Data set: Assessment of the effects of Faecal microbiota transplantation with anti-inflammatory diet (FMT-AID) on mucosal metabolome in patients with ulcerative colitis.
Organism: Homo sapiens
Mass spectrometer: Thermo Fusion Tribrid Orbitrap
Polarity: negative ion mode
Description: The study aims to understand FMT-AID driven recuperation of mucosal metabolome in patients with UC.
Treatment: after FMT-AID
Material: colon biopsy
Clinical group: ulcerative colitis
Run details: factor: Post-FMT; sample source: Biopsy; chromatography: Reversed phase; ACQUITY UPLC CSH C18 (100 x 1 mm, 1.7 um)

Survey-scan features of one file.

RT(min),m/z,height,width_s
8.09,368.890,8.4e3,19
8.09,159.979,6.1e3,41
8.12,131.944,8.8e4,75
8.12,468.247,3.0e4,9
8.12,392.183,2.3e4,11
8.12,828.400,1.6e4,9
8.12,413.220,1.1e4,9
8.12,237.077,1.0e4,14
8.12,539.182,7.6e3,11
8.12,246.062,7.4e3,12
8.15,261.134,1.0e5,9
8.15,360.130,8.4e4,12
8.15,303.138,5.0e4,9
8.15,387.166,4.8e4,9
8.15,509.196,4.6e4,9
8.15,173.539,4.0e4,11
8.15,487.241,2.7e4,11
8.15,396.052,1.4e4,9
8.15,296.032,1.3e4,16
8.15,341.013,9.0e3,11
8.15,198.041,8.1e3,28
8.15,118.992,6.4e3,20
8.18,211.059,8.6e4,7
8.18,343.211,4.9e4,7
8.18,116.931,4.3e4,12
8.18,184.044,4.2e4,14
8.18,279.042,4.0e4,14
8.18,116.932,3.4e4,7
8.18,202.072,2.1e4,11
8.18,117.926,1.9e4,7
8.21,977.531,3.9e4,7
8.21,306.077,1.5e4,37
8.21,258.021,1.4e4,103
8.21,183.103,1.2e4,32
8.21,385.151,1.0e4,14
8.21,163.061,9.6e3,16
8.21,265.072,8.6e3,11
8.21,208.054,7.3e3,21
8.21,253.108,6.0e3,16
8.21,167.071,5.6e3,41
8.24,403.234,2.7e4,12
8.24,341.124,1.2e4,18
8.24,276.001,8.2e3,64
8.24,458.862,7.1e3,18
8.24,203.087,6.0e3,23
8.27,491.193,6.6e4,5
8.27,317.114,1.9e4,18
8.27,319.130,1.4e4,12
8.27,238.072,1.1e4,67
8.27,183.005,1.0e4,9
8.27,166.015,8.0e3,12
8.30,323.009,1.0e5,9
8.30,329.026,8.9e4,9
8.30,278.028,6.2e4,9
8.30,149.061,4.3e4,9
8.30,390.996,4.2e4,9
8.30,189.113,3.6e4,14
8.30,409.091,3.3e4,5
8.30,397.013,3.2e4,7
8.30,292.976,2.9e4,7
8.30,121.066,2.6e4,7
8.30,289.039,2.6e4,7
8.30,251.009,2.5e4,7
8.30,116.942,7.8e3,46
8.30,229.012,7.8e3,11
8.30,247.065,6.8e3,14
8.33,589.304,1.0e5,9
8.33,376.134,5.2e4,9
8.33,359.135,3.2e4,7
8.33,207.030,2.3e4,18
8.33,458.984,1.8e4,11
8.33,313.130,1.6e4,7
8.33,150.002,1.5e4,11
8.33,465.001,1.2e4,11
8.33,180.038,6.6e3,11
8.36,515.218,3.3e4,7
8.36,222.077,3.0e4,30
8.36,231.124,2.6e4,11
8.36,432.181,2.4e4,11
8.36,197.082,2.2e4,18
8.36,608.240,1.2e4,9
8.36,153.092,1.0e4,16
8.36,167.108,7.8e3,9
8.36,237.062,7.0e3,36
8.36,202.961,6.2e3,11
8.39,337.123,4.1e4,9
8.39,271.050,3.3e4,7
8.39,277.067,3.3e4,7
8.39,400.191,2.7e4,9
8.39,125.097,2.6e4,7
8.39,355.104,1.2e4,14
8.39,191.035,1.2e4,7
8.39,365.182,9.2e3,9
8.39,91.099,6.4e3,46
8.39,324.882,6.1e3,12
8.42,431.229,7.0e4,12
8.42,237.113,2.6e4,11
8.42,927.469,1.5e4,9
8.42,254.054,1.1e4,98
8.45,171.103,8.8e4,11
